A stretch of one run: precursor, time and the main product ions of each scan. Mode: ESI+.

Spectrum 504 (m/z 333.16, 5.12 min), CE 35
{"mz": [228.96,260.81,287.09,288.08,290.80,291.74,304.67,311.18,311.74],
 "int": [3,5,100,15,2,7,6,2,2]}

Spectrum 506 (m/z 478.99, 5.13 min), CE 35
{"mz": [350.78,437.90,438.91,455.50],
 "int": [14,100,16,9]}

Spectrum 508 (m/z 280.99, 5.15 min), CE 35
{"mz": [238.86,239.77,240.82,257.45,258.64,259.21],
 "int": [7,100,5,4,6,3]}

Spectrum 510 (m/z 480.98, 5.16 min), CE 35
{"mz": [350.80,437.95,438.88,439.91,440.87,457.27,457.67],
 "int": [11,3,12,100,16,8,6]}

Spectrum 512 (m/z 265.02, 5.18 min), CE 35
{"mz": [222.88,223.87,224.83,241.74,242.84],
 "int": [5,100,23,12,5]}

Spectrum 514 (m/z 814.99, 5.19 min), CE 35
{"mz": [241.92,243.91,341.87,342.12,343.88,344.91,345.91,347.75,347.98,437.90,438.91,439.88,440.90,441.92,455.09,455.57,456.32,456.98,457.26,457.54,459.52,531.92,533.93,535.84,617.15,618.82,619.06,702.56],
 "int": [11,6,5,3,23,3,22,6,4,86,15,100,12,26,5,5,3,5,7,5,4,10,13,5,4,4,6,4]}

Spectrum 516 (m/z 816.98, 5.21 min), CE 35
{"mz": [241.90,243.97,343.89,345.87,346.79,347.65,347.89,404.00,437.92,438.95,439.86,440.88,441.82,443.00,443.82,455.55,457.19,457.41,457.78,531.82,532.09,533.91,534.86,535.88,618.81,619.12,702.56,702.81],
 "int": [6,5,7,22,4,5,5,3,39,10,100,20,50,4,4,5,6,6,4,5,3,14,3,7,6,4,5,3]}

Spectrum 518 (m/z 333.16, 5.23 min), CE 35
{"mz": [229.00,260.76,287.07,288.04,304.58,304.84,312.58],
 "int": [3,3,100,13,6,6,4]}

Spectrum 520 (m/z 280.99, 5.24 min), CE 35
{"mz": [238.93,239.78,240.77,257.52],
 "int": [5,100,5,4]}

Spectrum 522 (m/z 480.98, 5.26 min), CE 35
{"mz": [350.79,438.86,439.82,440.85,456.32,456.63,457.48],
 "int": [7,12,100,16,3,2,11]}

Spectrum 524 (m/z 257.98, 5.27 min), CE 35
{"mz": [214.82,215.83,216.82,239.78],
 "int": [5,6,5,100]}

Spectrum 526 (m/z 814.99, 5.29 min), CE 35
{"mz": [241.98,243.97,259.77,343.88,345.91,347.78,437.91,438.87,439.83,440.90,441.81,455.30,455.64,456.94,457.23,457.60,459.17,531.86,532.18,533.05,533.86,535.64,616.96,618.95,702.37,702.64,720.81,767.54],
 "int": [8,6,3,17,17,6,65,14,100,11,20,4,5,3,3,6,3,8,4,3,18,5,6,7,4,8,3,3]}

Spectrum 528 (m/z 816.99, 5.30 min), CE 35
{"mz": [241.96,243.91,244.08,343.64,343.85,345.93,346.96,347.93,437.91,438.93,439.90,440.90,441.91,443.00,443.96,457.43,458.58,531.82,533.87,534.93,535.73,535.98,618.97,619.18,620.95,702.49,703.57,704.73],
 "int": [12,6,5,6,7,16,3,8,43,10,100,14,46,5,5,5,3,7,17,5,4,5,4,5,4,11,3,3]}

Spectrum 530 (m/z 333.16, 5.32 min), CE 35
{"mz": [229.02,287.09,288.04,304.57,312.63],
 "int": [3,100,13,6,3]}

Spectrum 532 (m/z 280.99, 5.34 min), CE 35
{"mz": [238.90,239.78,240.79,257.53],
 "int": [4,100,6,4]}

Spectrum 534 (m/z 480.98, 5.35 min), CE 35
{"mz": [350.78,438.85,439.82,440.89,457.43,458.39,458.71],
 "int": [3,11,100,17,9,2,2]}

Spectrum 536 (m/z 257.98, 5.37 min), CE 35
{"mz": [214.91,215.84,216.87,239.74,257.63],
 "int": [3,5,5,100,2]}

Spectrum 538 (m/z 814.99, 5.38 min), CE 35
{"mz": [241.92,243.99,341.86,343.92,344.81,344.99,345.87,347.83,401.91,437.91,438.88,439.87,440.82,441.86,455.14,455.42,457.05,457.37,457.68,531.90,532.73,532.96,533.89,535.88,550.03,617.09,619.01,702.55],
 "int": [10,3,4,22,4,4,15,3,3,87,12,100,11,23,3,4,5,6,5,14,3,3,12,3,3,4,7,10]}

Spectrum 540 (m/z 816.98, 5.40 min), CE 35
{"mz": [241.95,243.93,343.83,345.92,347.89,437.85,438.92,439.28,439.87,440.90,441.92,442.94,443.87,457.33,457.68,459.14,459.53,531.83,533.78,533.99,535.91,616.96,617.18,619.00,619.85,620.91,702.58,704.78],
 "int": [7,5,12,17,6,38,9,5,100,20,52,5,8,5,7,3,7,7,11,10,6,3,3,12,3,5,13,4]}

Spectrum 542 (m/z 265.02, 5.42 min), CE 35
{"mz": [222.87,223.90,224.87,241.64,242.66],
 "int": [3,100,22,11,4]}

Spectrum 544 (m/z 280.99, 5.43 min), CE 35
{"mz": [238.92,239.78,240.78,257.15,257.54],
 "int": [4,100,3,3,4]}

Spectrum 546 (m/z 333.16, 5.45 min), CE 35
{"mz": [214.82,229.05,287.09,288.06,291.74,304.60,312.64],
 "int": [10,4,100,15,8,8,5]}

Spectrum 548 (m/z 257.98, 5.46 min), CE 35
{"mz": [198.86,214.83,215.83,216.81,236.47,236.83,237.07,237.81,238.34,239.78,240.82,247.10,257.61],
 "int": [2,6,15,9,3,3,3,4,3,100,3,3,3]}

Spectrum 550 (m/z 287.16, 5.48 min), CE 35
{"mz": [150.72,184.97,218.73,218.90,220.45,220.87,229.05,239.86,240.73,240.98,241.87,242.73,243.81,244.89,245.70,246.72,263.23,263.90,265.27,265.67,266.08,266.71,267.74,268.01,268.40,268.73,275.03,275.78],
 "int": [7,34,7,9,8,45,14,16,14,16,14,8,9,19,100,13,10,10,11,7,9,11,7,8,9,14,10,10]}

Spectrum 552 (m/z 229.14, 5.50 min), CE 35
{"mz": [82.86,100.82,112.77,128.91,146.96,158.54,158.97,159.90,160.92,182.77,183.03,184.87,186.45,186.77,187.46,187.76,188.78,200.77,207.32,209.50,210.70,211.01,211.79,212.00,214.42,216.36,227.49,228.97],
 "int": [11,11,20,32,53,18,29,33,24,15,23,15,22,67,13,10,100,12,17,16,77,95,16,13,10,16,23,19]}

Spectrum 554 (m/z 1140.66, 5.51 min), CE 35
{"mz": [1002.18,1002.44,1004.11,1004.36,1010.49,1011.66,1012.28,1014.22,1053.56,1054.52,1070.16,1070.99,1071.31,1071.71,1072.17,1072.74,1073.30,1081.53,1082.47,1083.54,1084.51,1105.19,1121.57,1122.54,1123.39,1123.67,1124.37,1124.63],
 "int": [6,6,7,9,7,5,4,5,5,6,9,5,6,5,10,6,6,100,73,37,13,6,48,33,12,15,5,6]}

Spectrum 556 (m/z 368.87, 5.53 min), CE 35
{"mz": [216.83,232.74,240.75,242.78,248.84,250.77,252.81,258.09,268.04,276.04,286.09,298.01,300.83,310.78,322.79,342.01,350.04,352.04],
 "int": [3,100,5,13,3,4,4,2,3,12,3,18,15,6,11,4,3,20]}

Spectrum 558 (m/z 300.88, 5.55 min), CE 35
{"mz": [232.81,254.78],
 "int": [100,7]}

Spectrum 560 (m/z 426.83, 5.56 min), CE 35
{"mz": [232.74,242.85,290.71,298.52,300.77,310.77,342.69,358.60,359.64,359.91,368.63,370.05,380.38,380.73,392.09],
 "int": [18,2,20,2,15,6,5,100,3,2,3,2,4,9,20]}

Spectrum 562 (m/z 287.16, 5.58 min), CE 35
{"mz": [112.67,114.73,184.87,185.17,186.73,196.04,214.03,216.78,217.46,217.94,218.82,219.77,220.72,230.18,240.87,241.78,267.59,268.08],
 "int": [4,5,3,4,2,3,3,5,2,9,100,5,3,4,18,8,2,2]}

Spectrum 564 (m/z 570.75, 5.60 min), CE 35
{"mz": [366.71,418.60,418.86,426.40,426.73,428.59,432.68,433.60,434.60,436.59,436.91,442.20,442.61,444.55,452.26,452.62,454.67,486.61,496.49,500.63,501.71,502.49,504.56,512.57,523.83,524.22,524.60,534.36],
 "int": [3,6,3,3,4,8,6,3,100,3,3,4,26,49,3,10,8,10,4,3,4,41,4,4,6,4,21,3]}

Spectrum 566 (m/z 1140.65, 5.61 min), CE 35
{"mz": [868.21,920.25,988.13,1004.10,1010.34,1010.62,1014.05,1053.51,1053.75,1054.55,1056.14,1070.09,1070.30,1070.96,1072.11,1073.91,1081.51,1082.47,1083.51,1084.53,1105.86,1106.12,1107.20,1121.55,1122.50,1123.15,1123.53,1124.49],
 "int": [3,3,5,5,4,4,3,4,4,3,5,5,5,5,17,3,100,50,30,13,4,4,3,37,27,6,15,7]}

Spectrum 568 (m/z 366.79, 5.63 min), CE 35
{"mz": [112.72,114.76,203.00,230.73,232.83,234.82,238.68,239.83,240.72,248.72,249.64,249.84,250.73,298.76,320.26,320.77,328.76,330.67,347.13,348.23],
 "int": [16,13,5,5,11,7,52,2,100,65,2,3,44,7,2,8,4,5,2,2]}

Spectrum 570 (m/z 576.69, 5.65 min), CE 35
{"mz": [374.67,414.83,424.57,432.56,434.58,438.52,439.56,440.51,442.49,444.63,448.56,449.54,450.50,451.58,458.43,458.66,459.80,460.56,490.64,492.51,506.39,507.39,508.50,518.64,528.74,530.46,530.83,540.40],
 "int": [2,2,10,8,21,13,3,100,8,8,35,3,67,3,10,9,2,14,3,14,5,4,59,3,3,8,3,2]}

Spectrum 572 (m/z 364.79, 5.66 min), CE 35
{"mz": [112.77,114.77,202.97,228.68,232.82,238.73,248.77,270.89,296.68,318.68,328.46,328.71,345.92,346.08],
 "int": [25,13,4,3,10,100,75,2,5,2,2,3,3,3]}

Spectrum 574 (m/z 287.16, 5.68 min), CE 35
{"mz": [84.86,106.78,112.73,114.56,114.89,147.03,158.61,159.04,160.72,166.64,170.87,188.90,213.22,214.12,216.66,217.96,218.81,226.74,228.55,228.96,230.77,240.59,240.72,240.99,241.14,241.58,241.69,258.82],
 "int": [5,18,100,7,23,6,5,16,7,9,11,6,14,5,15,10,81,15,6,18,6,6,6,21,15,5,5,4]}

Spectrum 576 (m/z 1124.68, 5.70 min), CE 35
{"mz": [863.60,864.36,897.98,904.10,914.02,919.95,971.90,994.41,994.71,995.44,995.71,1037.57,1038.54,1039.97,1055.92,1061.47,1065.58,1066.58,1067.53,1068.57,1095.47,1095.77,1096.55,1105.38,1105.63,1106.61,1107.61,1108.55],
 "int": [3,2,2,5,4,3,2,7,6,6,3,4,3,3,2,2,100,68,25,7,3,3,2,14,21,16,7,3]}

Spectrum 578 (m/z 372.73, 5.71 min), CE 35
{"mz": [112.73,114.75,231.83,235.08,236.73,236.91,238.71,239.65,240.70,244.72,246.67,254.68,255.79,256.72,289.81,297.78,299.84,303.83,304.64,305.72,313.78,326.65],
 "int": [27,17,2,2,3,3,11,5,12,8,24,67,5,100,3,3,2,2,24,3,3,8]}

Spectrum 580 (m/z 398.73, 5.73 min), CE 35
{"mz": [192.86,208.93,246.64,248.83,250.81,254.66,255.73,256.68,260.82,262.53,262.72,264.72,266.72,270.77,272.71,273.83,282.50,282.81,313.70,314.00,314.91,323.72,324.72,328.77,329.82,330.86,340.80,352.96],
 "int": [6,5,2,4,6,50,3,100,3,3,4,42,74,5,7,2,6,19,3,5,5,3,11,3,3,11,6,14]}

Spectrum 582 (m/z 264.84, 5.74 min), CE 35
{"mz": [112.77],
 "int": [100]}

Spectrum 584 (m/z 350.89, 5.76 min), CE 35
{"mz": [192.99,194.94,208.90,209.90,215.86,219.04,264.79,265.80,266.81,276.82,282.74],
 "int": [6,4,100,3,3,3,4,3,35,2,16]}

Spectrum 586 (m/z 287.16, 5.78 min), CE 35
{"mz": [106.59,106.80,143.90,154.96,198.86,199.85,208.81,209.77,209.87,210.84,211.76,212.03,213.00,217.95,218.86,225.17,226.14,228.78,241.85,242.61,243.82,250.85,268.05,268.97,269.16,269.95,270.31,271.12],
 "int": [13,14,18,83,18,20,78,38,36,98,12,14,13,13,29,36,24,18,30,15,17,38,18,100,75,14,18,14]}

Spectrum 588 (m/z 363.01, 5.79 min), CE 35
{"mz": [192.92,193.88,208.83,209.96,231.83,345.87],
 "int": [100,5,54,3,10,4]}

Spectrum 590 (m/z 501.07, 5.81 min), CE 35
{"mz": [176.88,192.84,331.00,332.04,346.91,347.94,362.90,364.90,367.87,368.87,369.81,370.08,483.90],
 "int": [3,32,50,5,100,11,3,3,2,15,6,3,3]}

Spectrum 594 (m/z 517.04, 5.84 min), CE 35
{"mz": [192.91,208.90,341.88,345.86,346.91,347.87,360.73,360.93,362.91,363.95,369.86,382.08,382.59,382.94,383.78,384.17,384.42,384.94,385.88,443.79,477.83,479.81,480.02,480.80,499.85,501.00],
 "int": [13,17,6,3,100,10,3,3,39,7,3,2,2,2,6,3,2,11,10,2,3,4,2,3,3,3]}

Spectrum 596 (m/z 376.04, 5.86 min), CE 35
{"mz": [192.97,206.90,208.90,221.92,222.88,243.95,307.88,308.91],
 "int": [4,7,6,3,3,12,100,11]}

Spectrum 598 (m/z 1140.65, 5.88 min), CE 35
{"mz": [888.43,1006.49,1006.95,1007.68,1008.44,1008.64,1010.12,1010.37,1010.54,1011.49,1012.25,1012.61,1053.26,1054.40,1081.49,1082.53,1083.45,1084.32,1084.60,1103.13,1111.31,1121.52,1122.10,1122.44,1122.72,1123.37,1123.58,1124.55],
 "int": [3,3,4,4,3,4,3,6,8,4,4,3,3,4,100,71,29,9,9,3,4,42,10,19,17,11,12,5]}

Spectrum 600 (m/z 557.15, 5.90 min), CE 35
{"mz": [285.80,308.91,385.74,385.98,388.01,409.99,410.94,411.73,422.99,423.67,424.13,424.64,424.94,425.69,426.00,443.87,458.73,459.86,466.77,519.75,520.58,520.86,521.79,537.60,537.87,538.75,538.99,539.86],
 "int": [56,20,24,36,19,20,32,18,21,57,29,41,100,27,39,19,21,27,28,32,37,56,31,41,63,56,43,47]}

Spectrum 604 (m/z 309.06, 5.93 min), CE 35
{"mz": [174.91,176.86,177.00,185.93,201.91,202.95,203.86,208.06,209.05,209.98,211.01,217.95,237.87,239.67,239.96,243.98,245.00,245.95,246.85,265.06,265.91,266.83,267.87,279.94,281.00,281.93,290.74,290.90],
 "int": [15,7,7,5,32,4,40,14,16,5,4,4,4,4,5,100,26,44,6,5,56,4,43,76,10,75,13,13]}

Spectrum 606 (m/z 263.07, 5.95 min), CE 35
{"mz": [114.02,115.04,127.96,132.92,141.86,148.12,165.91,173.01,183.91,185.92,186.76,187.01,195.89,201.06,202.86,214.04,215.15,215.98,217.91,218.95,226.18,233.86,234.01,234.84,244.03,245.05,245.92,246.09],
 "int": [4,4,13,18,4,3,31,10,100,4,3,5,4,6,4,3,3,13,5,3,4,3,4,3,27,24,4,4]}

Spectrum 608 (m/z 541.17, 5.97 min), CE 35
{"mz": [270.92,293.07,301.92,347.06,365.09,379.08,380.05,394.99,420.96,421.92,441.71,441.97,442.82,443.00,443.84,490.99,491.30,503.82,503.99,504.47,504.81,509.45,521.80,521.99,522.87,523.11,523.74,524.15],
 "int": [3,4,4,19,4,100,13,7,6,7,3,4,4,4,7,6,6,8,9,3,7,4,5,5,10,8,5,3]}

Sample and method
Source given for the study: Lotus japonicus
Acquired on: LTQ-FT (Thermo Fisher Scientific)
Sample: tissue: stem; organism: Lotus japonicus; ecotype: MG-20
Title: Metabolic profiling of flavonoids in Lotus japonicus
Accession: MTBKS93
